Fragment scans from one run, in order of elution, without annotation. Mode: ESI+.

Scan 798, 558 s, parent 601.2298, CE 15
176.8751 (100); 178.8714 (17); 178.8794 (6); 180.8716 (6); 201.9338 (6); 238.1045 (5); 250.8015 (6); 273.9629 (5); 306.7736 (9); 307.0453 (5); 310.1714 (5); 325.0620 (5); 327.1646 (5); 357.0745 (6); 363.9842 (6); 388.7149 (6); 402.0917 (6); 482.1281 (9)

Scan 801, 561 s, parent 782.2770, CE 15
176.8752 (100); 178.8732 (22); 180.8707 (4); 320.0410 (4); 412.6651 (5); 435.0095 (13); 461.2124 (4); 464.7442 (4); 468.1715 (5); 548.2087 (4); 590.6013 (4); 653.3707 (4); 728.5209 (18); 738.7209 (4); 763.2091 (4); 778.3251 (6); 782.2670 (30); 782.2816 (39)

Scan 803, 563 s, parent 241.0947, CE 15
125.0691 (60); 128.0607 (88); 128.1089 (60); 132.9261 (38); 137.0675 (68); 151.1201 (30); 154.0754 (62); 169.0846 (100); 198.9696 (66); 224.1454 (30); 227.1508 (40)

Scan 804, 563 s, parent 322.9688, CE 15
101.0239 (92); 107.0600 (58); 136.0639 (73); 149.0251 (58); 157.0623 (88); 186.2203 (47); 204.0013 (40); 207.0309 (44); 207.1169 (100); 231.9261 (52); 234.0690 (38); 239.1022 (38); 241.9886 (48); 248.9859 (50); 257.0838 (40); 262.0629 (48); 265.1947 (90); 295.0774 (52)

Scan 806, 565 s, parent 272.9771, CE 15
100.1366 (76); 119.9143 (63); 121.0679 (44); 131.0719 (100); 136.9421 (49); 139.9415 (55); 149.9005 (41); 176.9324 (94); 178.9476 (40); 187.1712 (47); 203.9191 (83); 208.0943 (41); 228.8218 (84); 230.1302 (48); 230.8821 (69); 248.0591 (74); 252.8239 (69); 259.1053 (62)

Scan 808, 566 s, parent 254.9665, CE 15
100.0750 (68); 112.9950 (61); 116.0870 (32); 127.0490 (43); 136.9371 (45); 150.8140 (61); 170.0840 (70); 176.9296 (100); 225.9872 (73); 238.2129 (59); 252.0474 (48)

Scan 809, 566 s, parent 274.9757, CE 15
108.0797 (2); 129.0706 (3); 149.0467 (3); 154.0829 (6); 170.0269 (9); 171.0350 (15); 173.0502 (19); 178.8082 (6); 183.0341 (6); 195.0852 (3); 201.0469 (100); 201.1705 (3); 212.1280 (3); 230.1389 (3); 231.0472 (3); 233.1523 (3); 245.1397 (4); 255.9483 (6)

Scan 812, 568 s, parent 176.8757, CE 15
101.9310 (18); 104.0247 (22); 105.9679 (18); 115.9881 (18); 117.9049 (19); 125.1489 (16); 125.9297 (24); 127.0754 (20); 132.0883 (32); 135.8296 (19); 135.9849 (15); 145.9778 (14); 151.8270 (14); 156.9166 (14); 161.1008 (17); 166.7981 (13); 172.0278 (14); 176.8761 (100)

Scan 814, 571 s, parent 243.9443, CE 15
133.0542 (100); 200.0507 (59)

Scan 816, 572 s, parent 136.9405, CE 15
119.0369 (100); 119.0704 (46)

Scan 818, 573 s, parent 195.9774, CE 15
101.1051 (43); 104.0982 (31); 122.0371 (40); 125.0023 (30); 128.1569 (31); 135.0575 (100); 141.8925 (75); 146.9181 (35); 151.9514 (47); 159.8243 (53); 160.0719 (40); 162.9288 (33); 164.1317 (40); 173.8822 (49); 174.8630 (58); 183.8719 (49); 191.1889 (33); 191.7907 (36)

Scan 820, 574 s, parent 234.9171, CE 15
127.1297 (38); 132.8873 (100); 193.1685 (20); 205.0369 (28); 231.8376 (86)

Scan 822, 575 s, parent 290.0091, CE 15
125.0804 (65); 165.9712 (73); 195.9726 (65); 230.0959 (69); 250.9629 (100); 264.3039 (73)

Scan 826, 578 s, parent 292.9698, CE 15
120.0792 (7); 158.2060 (9); 159.0661 (34); 165.9652 (100); 166.8402 (7); 167.9642 (38); 237.1272 (12); 240.2987 (29); 260.9063 (11); 267.0356 (14)

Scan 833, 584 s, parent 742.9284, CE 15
165.9658 (9); 165.9701 (3); 167.9635 (3); 176.8760 (100); 178.8742 (14); 190.8907 (5); 204.8704 (4); 250.9129 (10); 252.9122 (3); 314.7912 (5); 452.6982 (20); 454.6961 (5); 550.6807 (4); 582.9540 (3); 590.6118 (6); 592.6117 (7); 594.6042 (4); 730.5165 (2)

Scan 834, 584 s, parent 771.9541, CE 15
176.8755 (100); 178.8726 (27); 180.8719 (4); 250.9101 (3); 250.9182 (3); 314.7860 (7); 318.7881 (3); 452.6925 (10); 452.7027 (9); 454.6915 (5); 464.7962 (2); 550.6741 (2); 579.6988 (3); 590.6025 (5); 590.6178 (4); 592.6048 (4); 592.6178 (6); 737.7626 (3)

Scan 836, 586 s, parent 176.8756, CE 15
102.9729 (16); 104.9713 (21); 108.8655 (14); 113.0495 (14); 116.0197 (15); 117.8402 (10); 118.0235 (17); 119.1032 (18); 124.8414 (14); 126.0658 (15); 132.8856 (22); 141.9769 (19); 161.1105 (11); 161.8027 (16); 164.0495 (22); 166.1676 (15); 171.0365 (15); 176.8751 (100)

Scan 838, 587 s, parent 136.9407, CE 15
119.0348 (100); 119.0394 (20)

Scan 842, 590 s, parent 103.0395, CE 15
100.0642 (100)

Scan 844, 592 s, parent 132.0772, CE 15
114.4299 (57); 132.0762 (100)

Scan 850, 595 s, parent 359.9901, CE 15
121.0661 (15); 123.1206 (19); 208.1109 (13); 209.1305 (16); 213.1063 (18); 250.0408 (14); 252.0530 (15); 255.1166 (16); 262.1274 (22); 265.9225 (15); 268.2945 (70); 268.3017 (100); 269.3045 (43); 272.1130 (13); 295.2479 (14); 329.2573 (20); 336.1562 (14); 342.1009 (17)

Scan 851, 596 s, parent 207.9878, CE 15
121.0078 (19); 136.0728 (14); 148.0802 (18); 149.0878 (18); 151.1022 (15); 152.0187 (14); 162.0940 (19); 163.0947 (17); 176.1051 (9); 177.1144 (29); 178.1197 (42); 178.1265 (20); 179.1262 (10); 183.0582 (25); 192.1357 (100); 192.1418 (62); 193.1444 (59); 194.1437 (10)

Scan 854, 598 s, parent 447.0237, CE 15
138.0557 (7); 149.1067 (5); 157.0751 (5); 176.8773 (38); 294.3219 (5); 311.9669 (7); 320.0069 (5); 354.1644 (5); 360.3842 (5); 363.9737 (5); 384.2797 (8); 387.9677 (32); 387.9791 (8); 389.9735 (6); 394.9671 (5); 409.9950 (6); 415.4222 (6); 447.0233 (100)

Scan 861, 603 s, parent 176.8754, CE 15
102.0916 (100); 110.0958 (44); 119.0361 (88); 121.0763 (45); 121.0907 (35); 144.0450 (40); 144.0841 (75); 162.0884 (45); 176.8770 (90)

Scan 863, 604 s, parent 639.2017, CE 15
122.0711 (23); 123.0749 (7); 142.0861 (6); 167.0933 (10); 232.9023 (9); 253.1151 (14); 261.1259 (13); 263.0975 (8); 412.1439 (26); 420.1592 (9); 429.1734 (24); 485.1609 (8); 523.2167 (13); 541.2237 (100); 542.2255 (28); 543.2296 (11); 544.2158 (8); 639.1997 (49)

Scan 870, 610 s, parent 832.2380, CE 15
147.0657 (25); 149.0437 (11); 207.0311 (23); 221.0826 (44); 222.0831 (11); 222.9875 (23); 223.0791 (11); 266.9945 (12); 267.0031 (18); 281.0506 (28); 326.9659 (11); 341.0152 (18); 355.0681 (100); 356.0679 (51); 746.3246 (14); 818.2926 (11); 818.3053 (16); 832.2380 (15)

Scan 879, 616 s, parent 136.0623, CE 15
118.9437 (6); 119.0362 (100); 121.0663 (8); 136.0624 (71)

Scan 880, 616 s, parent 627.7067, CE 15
102.0568 (25); 114.0532 (14); 117.0930 (17); 172.0508 (16); 234.0997 (17); 248.1305 (14); 248.8934 (25); 283.1791 (15); 291.0068 (15); 376.3448 (18); 419.0834 (22); 441.1390 (20); 458.8319 (46); 527.2655 (24); 583.2073 (16); 589.0518 (21); 613.2362 (27); 627.7091 (100)

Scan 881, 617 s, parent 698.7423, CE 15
134.9242 (3); 169.0987 (3); 181.7961 (3); 289.0296 (3); 446.1964 (3); 450.8991 (4); 524.1896 (3); 565.3150 (3); 570.9401 (3); 580.0223 (3); 583.1922 (4); 583.2264 (3); 596.2430 (3); 607.1658 (3); 625.6951 (4); 641.8207 (3); 670.3240 (3); 698.7418 (100)

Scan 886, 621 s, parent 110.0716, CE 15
110.0700 (100)

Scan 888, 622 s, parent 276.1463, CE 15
107.0601 (4); 120.0317 (6); 122.0718 (13); 123.0762 (6); 123.0810 (13); 128.0631 (11); 132.0631 (4); 136.0596 (4); 153.0701 (4); 154.0758 (6); 168.1249 (4); 171.0335 (4); 172.0884 (6); 173.0463 (4); 173.0521 (7); 201.0461 (100); 202.0485 (15); 276.1443 (9)

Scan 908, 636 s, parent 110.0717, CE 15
101.0393 (100); 104.9607 (55); 106.9741 (58); 107.0470 (58); 110.0723 (60)

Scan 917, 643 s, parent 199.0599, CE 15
112.0394 (84); 122.0594 (94); 124.0730 (62); 130.0866 (75); 156.0672 (75); 156.9811 (59); 158.0985 (100); 158.9775 (66); 170.0534 (97)

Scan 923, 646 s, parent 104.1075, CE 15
104.1064 (100)

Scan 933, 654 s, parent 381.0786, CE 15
102.0545 (80); 112.0411 (70); 116.0363 (69); 126.0571 (64); 133.0600 (100); 133.1016 (51); 136.0659 (55); 141.1074 (49); 148.0620 (90); 149.0670 (53); 151.0889 (44); 164.0733 (56); 171.1147 (44); 181.0609 (92); 199.0755 (43); 297.1042 (69); 298.1050 (46); 381.0832 (65)

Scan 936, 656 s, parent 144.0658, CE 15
127.0562 (32); 144.0656 (100)

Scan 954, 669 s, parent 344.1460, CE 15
119.0357 (8); 136.0622 (100); 242.0990 (3)

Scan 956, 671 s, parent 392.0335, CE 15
124.9382 (80); 128.9539 (3); 142.9479 (13); 164.9263 (2); 180.0260 (10); 186.9091 (3); 238.9671 (4); 256.9803 (17); 272.0760 (4); 290.0854 (56); 291.0864 (7); 374.0225 (100); 375.0204 (8); 375.0325 (5); 392.0316 (48); 392.0390 (18)

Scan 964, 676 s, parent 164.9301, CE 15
132.3925 (100); 140.8703 (53); 164.9304 (92)

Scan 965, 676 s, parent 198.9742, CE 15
131.0718 (16); 135.9505 (16); 153.0688 (100); 154.0354 (34); 157.0310 (19); 159.0836 (48); 198.9746 (95)

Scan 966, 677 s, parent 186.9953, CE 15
144.1376 (100)

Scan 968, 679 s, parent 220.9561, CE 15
100.0899 (31); 104.9181 (30); 114.0451 (32); 121.1569 (31); 142.1653 (25); 148.9378 (70); 150.0431 (59); 152.1077 (24); 164.9303 (100); 165.0600 (25); 171.8903 (25); 179.8322 (24); 180.0802 (25); 183.8174 (32); 183.9932 (25); 187.2160 (31); 192.2181 (25); 207.0310 (25)

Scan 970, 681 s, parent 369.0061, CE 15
124.9372 (36); 128.9514 (6); 142.9485 (100); 144.9297 (6); 156.9992 (7); 164.9196 (5); 164.9301 (6); 186.9097 (9); 196.9612 (10); 206.9422 (11); 228.9208 (5); 238.9678 (7); 241.1489 (4); 241.1563 (4); 256.9752 (16); 256.9818 (36); 324.1972 (4); 325.9991 (5)

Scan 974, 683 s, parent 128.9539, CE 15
103.9132 (71); 105.9591 (69); 109.8758 (62); 109.9294 (56); 110.8768 (69); 116.8784 (29); 119.8896 (100); 121.9480 (65); 123.1512 (31); 125.0584 (69); 126.0419 (40); 128.9525 (33)

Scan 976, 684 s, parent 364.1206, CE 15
143.0320 (33); 164.9304 (15); 186.9110 (16); 188.0311 (3); 198.9734 (16); 202.0672 (4); 203.0489 (5); 203.0570 (5); 203.0657 (3); 240.2304 (3); 244.0797 (15); 245.0634 (11); 305.0834 (100); 306.0853 (20); 307.2745 (4); 347.0907 (5); 347.0982 (3); 364.1232 (27)

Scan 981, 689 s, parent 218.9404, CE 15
100.1081 (12); 100.1133 (62); 112.0398 (48); 119.0497 (79); 124.9367 (100); 128.0611 (26); 132.1043 (27); 162.9683 (25); 164.9292 (79); 167.0438 (34); 178.0863 (39); 191.0040 (40); 192.1201 (51); 218.9409 (43)

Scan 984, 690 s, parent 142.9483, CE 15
113.0284 (49); 117.6516 (31); 126.0357 (100)

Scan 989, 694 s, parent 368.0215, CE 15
119.0110 (28); 120.9666 (34); 124.9387 (42); 134.0333 (23); 142.9480 (100); 156.0154 (60); 159.0280 (50); 164.9306 (42); 206.9414 (28); 234.9960 (30); 238.9681 (10); 256.9817 (72); 266.0714 (15); 266.0790 (20); 326.9666 (8); 350.0116 (19); 351.0113 (9); 368.0262 (13)

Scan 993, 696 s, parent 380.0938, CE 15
128.9537 (17); 145.9832 (5); 164.9306 (100); 186.9075 (6); 186.9154 (13); 189.0262 (15); 191.0402 (5); 196.9590 (23); 199.0461 (5); 225.0217 (7); 262.9638 (11); 280.9758 (20); 280.9823 (8); 298.9892 (27); 301.0386 (12); 318.0668 (7); 340.8800 (5); 380.0965 (11)

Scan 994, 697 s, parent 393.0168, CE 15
124.9384 (41); 128.9552 (12); 142.9497 (100); 150.1062 (7); 159.0270 (34); 181.0065 (50); 181.0106 (97); 186.9136 (13); 191.0770 (9); 202.8885 (7); 208.8833 (10); 237.1375 (7); 256.9751 (38); 256.9820 (29); 257.9778 (9); 258.9954 (7); 291.0681 (8); 393.0152 (7)

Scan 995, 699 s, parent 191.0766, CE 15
106.0640 (54); 107.0490 (54); 107.0874 (63); 120.0462 (39); 121.0761 (37); 123.0923 (68); 124.0767 (34); 133.0144 (44); 135.1067 (37); 136.0423 (59); 138.0906 (66); 148.0766 (68); 176.1081 (44); 191.0781 (100)

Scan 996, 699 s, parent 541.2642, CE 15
119.0364 (3); 136.0625 (100); 137.0651 (6); 232.0822 (4); 348.0713 (12); 428.0269 (4); 428.0367 (11)

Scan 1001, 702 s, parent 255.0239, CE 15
111.0402 (60); 112.9627 (91); 120.9682 (74); 124.9993 (96); 134.1460 (74); 137.0575 (62); 147.0906 (60); 151.0850 (70); 155.1125 (100); 166.0649 (68); 173.1161 (55); 175.0597 (62); 183.0970 (85); 184.0755 (89); 186.9146 (85); 192.0998 (53); 195.1897 (77); 196.9442 (55)

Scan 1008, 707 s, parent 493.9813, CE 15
113.0730 (4); 124.9385 (8); 136.0604 (9); 142.9498 (10); 164.9301 (21); 180.0252 (10); 238.9665 (8); 244.8957 (6); 288.8582 (4); 305.0835 (13); 350.1125 (4); 358.9218 (4); 374.0229 (100); 375.0200 (6); 375.0303 (12); 392.0334 (30); 475.9691 (8); 493.9811 (11)

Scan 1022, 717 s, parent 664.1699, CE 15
131.0455 (6); 142.0867 (6); 177.0331 (10); 184.0970 (7); 231.0434 (11); 259.1110 (6); 261.1263 (7); 288.0644 (6); 293.0984 (32); 437.1510 (100); 438.1540 (18); 439.1490 (9); 535.1276 (13); 548.1827 (7); 566.1935 (51); 567.1964 (12); 568.1926 (6); 664.1700 (25)

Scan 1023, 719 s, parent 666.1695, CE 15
131.0464 (11); 142.0869 (13); 177.0328 (15); 184.0971 (13); 231.0436 (17); 293.0977 (21); 294.1021 (17); 295.0951 (32); 437.1512 (34); 438.1542 (82); 439.1484 (100); 440.1522 (15); 536.1299 (11); 537.1225 (12); 567.1966 (47); 568.1912 (67); 569.1935 (15); 666.1700 (34)

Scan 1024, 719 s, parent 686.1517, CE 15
278.0746 (12); 285.0697 (9); 315.0801 (45); 333.0916 (10); 347.0820 (15); 403.0677 (10); 413.0564 (30); 429.1233 (9); 459.1339 (64); 460.1348 (14); 476.1260 (10); 477.1418 (10); 557.1094 (58); 558.1156 (10); 588.1751 (59); 589.1787 (14); 668.1412 (18); 686.1505 (100)

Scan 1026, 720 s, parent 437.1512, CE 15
112.0753 (13); 113.0595 (13); 122.0623 (12); 130.0326 (17); 130.0514 (15); 131.0462 (23); 134.0591 (11); 142.0858 (15); 177.0307 (21); 208.0664 (9); 259.1076 (11); 261.1261 (9); 277.0896 (31); 322.8575 (26); 335.0873 (15); 340.8656 (100); 341.8730 (9); 437.1498 (65)

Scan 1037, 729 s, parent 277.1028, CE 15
104.1072 (6); 128.0657 (3); 129.0145 (3); 154.0763 (3); 167.8953 (4); 171.0352 (3); 171.0399 (3); 173.0518 (19); 180.0699 (3); 183.0382 (8); 188.1405 (3); 201.0463 (100); 202.0486 (7); 203.0526 (3); 219.0607 (4); 219.9217 (6); 230.1408 (4); 248.9861 (4)

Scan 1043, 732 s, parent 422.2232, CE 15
114.0005 (9); 116.0736 (15); 136.0630 (13); 156.0120 (7); 158.0941 (24); 158.1267 (16); 197.0913 (9); 203.1504 (50); 204.1546 (6); 215.0975 (6); 259.0387 (7); 260.1736 (8); 284.1686 (16); 302.1819 (100); 303.1870 (17); 383.4134 (7); 386.2017 (10); 422.2274 (20)

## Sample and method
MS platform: Waters SYNAPT G2-S
